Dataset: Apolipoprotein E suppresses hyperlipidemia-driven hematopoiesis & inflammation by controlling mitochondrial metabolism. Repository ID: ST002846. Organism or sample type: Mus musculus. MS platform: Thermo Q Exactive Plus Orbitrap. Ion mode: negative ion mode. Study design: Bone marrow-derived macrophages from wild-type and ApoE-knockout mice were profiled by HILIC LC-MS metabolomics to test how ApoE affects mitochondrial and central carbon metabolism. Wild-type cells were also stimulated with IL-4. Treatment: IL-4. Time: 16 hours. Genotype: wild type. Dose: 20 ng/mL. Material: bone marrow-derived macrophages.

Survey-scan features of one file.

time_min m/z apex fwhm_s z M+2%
3.84 142.958 3.2e5 8 - -
3.84 233.140 3.1e5 8 - -
3.84 329.161 3.1e5 10 - -
3.84 317.161 3.0e5 15 - -
3.84 297.148 3.0e5 7 - -
3.84 343.214 2.8e5 10 - -
3.84 223.134 2.7e5 12 - -
3.84 343.178 2.5e5 7 - -
3.84 301.239 2.5e5 13 - -
3.84 267.197 2.5e5 25 - -
3.84 359.208 2.5e5 7 - -
3.84 141.092 2.5e5 23 - -
3.84 331.177 2.3e5 8 - -
3.84 275.187 2.3e5 8 - -
3.84 251.142 2.3e5 7 - -
3.84 838.568 2.3e5 10 - -
3.84 125.097 2.3e5 12 - -
3.84 247.098 2.3e5 10 - -
3.84 219.103 2.2e5 10 - -
3.84 391.180 2.1e5 7 - -
3.84 301.130 2.1e5 10 - -
3.84 79.957 2.1e5 8 - -
3.84 357.229 2.1e5 15 - -
3.84 149.038 2.1e5 7 - -
3.84 241.073 2.0e5 7 - -
3.84 345.193 2.0e5 8 - -
3.84 303.218 2.0e5 7 - -
3.84 281.106 1.9e5 8 - -
3.84 269.105 1.8e5 13 - -
3.84 181.124 1.8e5 15 - -
3.84 359.245 1.8e5 11 - -
3.84 233.103 1.8e5 13 - -
3.84 191.072 1.8e5 27 - -
3.84 255.088 1.7e5 15 - -
3.84 207.034 1.7e5 20 - -
3.84 361.224 1.5e5 41 - -
3.87 241.109 1.2e6 10 - -
3.87 215.093 1.1e6 10 - -
3.87 213.077 9.9e5 8 - -
3.87 307.113 8.4e5 7 - -
3.87 217.108 7.8e5 8 - -
3.87 197.082 6.9e5 10 - -
3.87 365.165 6.1e5 7 - -
3.87 179.072 5.9e5 7 - -
3.87 155.035 5.9e5 8 - -
3.87 231.088 5.4e5 12 - -
3.87 175.098 5.3e5 10 - -
3.87 283.119 5.1e5 8 - -
3.87 305.161 4.9e5 8 - -
3.87 217.072 4.4e5 13 - -
3.87 261.171 3.9e5 8 - -
3.87 153.982 3.4e5 7 - -
3.87 275.114 3.3e5 10 - -
3.87 200.093 3.2e5 8 - -
3.87 295.122 3.1e5 7 - -
3.87 203.093 3.1e5 8 - -
3.87 247.119 3.1e5 16 - -
3.87 161.082 3.0e5 13 - -
3.87 113.061 2.4e5 12 - -
3.87 131.072 2.3e5 13 - -
3.87 229.072 2.1e5 17 - -
3.87 253.108 2.0e5 8 - -
3.87 289.203 1.9e5 7 - -
3.87 373.224 1.8e5 10 - -
3.87 139.077 1.5e5 8 - -
3.87 117.056 1.4e5 27 - -
3.87 297.101 1.2e5 17 - -
3.87 343.141 1.2e5 22 - -
3.89 126.936 3.9e5 10 - -
3.89 305.117 3.6e5 8 - -
3.89 174.086 3.2e5 18 - -
3.89 130.958 2.9e5 13 - -
3.89 189.077 2.6e5 15 - -
3.89 173.046 2.4e5 7 - -
3.89 128.933 2.3e5 8 - -
3.89 203.056 2.2e5 8 - -
3.89 84.952 1.9e5 12 - -
3.89 401.164 1.6e5 7 - -
3.92 82.955 8.2e5 10 - -
3.92 357.156 6.7e5 7 - -
3.92 173.004 2.4e5 18 - -
3.92 135.971 1.4e5 5 - -
3.95 167.932 3.1e5 7 - -
3.95 302.055 2.8e5 7 - -
3.95 327.087 2.3e5 5 - -
3.95 83.025 2.0e5 17 - -
3.95 332.136 1.7e5 14 - -
3.95 136.863 1.5e5 9 - -
3.95 223.020 1.3e5 19 - -
3.95 112.986 1.2e5 32 - -
3.95 304.104 9.5e4 7 - -
3.95 144.067 9.5e4 14 - -
3.95 283.029 8.1e4 9 - -
3.98 216.881 4.7e5 5 - -
3.98 182.930 3.8e5 5 - -
3.98 316.141 3.0e5 10 - -
3.98 153.869 1.1e5 9 - -
3.98 306.120 1.1e5 12 - -
3.98 119.031 8.8e4 12 - -
4.01 197.808 3.7e5 7 - -
4.01 234.976 2.0e5 42 - -
4.01 228.161 1.6e5 20 - -
4.01 135.921 1.1e5 7 - -
4.01 167.878 8.9e4 9 - -
4.01 180.038 8.7e4 7 - -
4.04 217.879 4.6e5 14 - -
4.04 356.104 2.2e5 25 - -
4.04 118.970 1.2e5 9 - -
4.04 235.974 9.9e4 39 - -
4.04 143.021 9.5e4 20 - -
4.04 158.995 8.2e4 9 - -
4.04 169.099 7.1e4 10 - -
4.04 97.041 6.3e4 15 - -
4.06 206.975 3.5e5 34 - -
4.06 156.005 1.8e5 20 - -
4.06 145.051 1.7e5 32 - -
4.06 116.026 1.5e5 51 - -
4.06 219.875 1.4e5 10 - -
4.06 142.087 9.9e4 10 - -
4.06 98.025 8.0e4 14 - -
4.06 128.072 4.7e4 7 - -
4.09 209.631 5.2e5 8 3 -
4.09 61.937 3.8e5 8 - -
4.09 209.913 2.5e5 42 - -
4.09 62.001 2.3e5 9 - -
4.09 359.079 1.3e5 20 - -
4.09 130.041 7.9e4 19 - -
4.12 143.992 1.1e6 59 - -
4.12 159.966 7.4e5 58 - -
4.12 210.033 3.9e5 14 - -
4.12 208.540 3.2e5 8 - -
4.12 225.796 1.9e5 30 - -
4.12 244.297 1.7e5 17 - -
4.12 244.005 1.2e5 14 - -
4.12 62.216 1.2e5 12 - -
4.12 180.088 1.1e5 34 - -
4.12 95.025 7.0e4 14 - -
4.15 249.892 9.8e5 44 - -
4.15 247.899 5.1e5 20 - -
4.15 210.067 4.3e5 8 - -
4.15 223.798 3.3e5 37 - -
4.15 222.953 2.2e5 27 - -
4.15 160.912 1.4e5 22 - -
4.15 60.976 1.4e5 25 - -
4.15 121.032 7.8e4 19 - -
4.18 213.951 6.7e5 22 - -
4.18 210.267 6.6e5 20 - -
4.18 243.913 4.5e5 46 - -
4.18 219.978 3.2e5 29 - -
4.18 204.000 2.7e5 24 - -
4.18 263.892 2.5e5 25 - -
4.18 243.796 1.4e5 22 - -
4.18 211.368 1.4e5 17 - -
4.18 102.056 1.3e5 27 - -
4.18 208.545 1.3e5 20 - -
4.18 244.045 1.3e5 32 - -
4.18 211.830 1.1e5 20 - -
4.18 349.038 1.1e5 12 - -
4.18 518.825 9.7e4 54 - -
4.18 212.064 8.4e4 27 - -
4.18 411.857 7.4e4 15 - -
4.21 212.944 3.9e5 19 - -
4.21 214.833 2.6e5 49 - -
4.21 163.956 2.4e5 20 - -
4.21 158.910 2.2e5 49 - -
4.21 209.929 1.8e5 19 - -
4.21 248.974 1.6e5 150 - -
4.21 171.099 1.1e5 32 - -
4.21 245.909 1.1e5 30 - -
4.21 125.036 1.0e5 44 - -
4.21 209.925 9.8e4 20 - -
4.21 195.088 8.6e4 39 - -
4.23 62.006 7.0e5 20 - -
4.23 210.062 5.3e5 20 - -
4.23 241.899 2.5e5 20 - -
4.23 231.944 2.4e5 51 - -
4.23 105.046 2.1e5 25 - -
4.23 152.912 1.8e5 32 - -
4.23 297.279 1.3e5 36 - -
4.23 147.963 1.2e5 12 - -
4.23 161.885 1.1e5 29 - -
4.23 147.947 1.1e5 19 - -
4.23 160.908 1.0e5 66 - -
4.23 164.072 9.7e4 58 - -
4.23 137.025 8.3e4 32 - -
4.26 209.936 6.9e5 27 - -
4.26 209.834 6.7e5 19 - -
4.26 125.900 5.3e5 29 - -
4.26 210.030 4.5e5 25 - -
4.26 246.902 3.6e5 32 - -
4.26 209.982 3.0e5 15 - -
4.26 221.801 2.5e5 75 - -
4.26 396.088 2.4e5 15 - -
4.26 534.799 2.3e5 44 - -
4.26 364.844 2.0e5 47 - -
4.26 186.906 1.7e5 30 - -
4.26 209.972 1.2e5 24 - -
4.26 244.002 1.2e5 24 - -
4.26 253.218 1.2e5 22 - -
4.26 244.042 1.1e5 27 - -
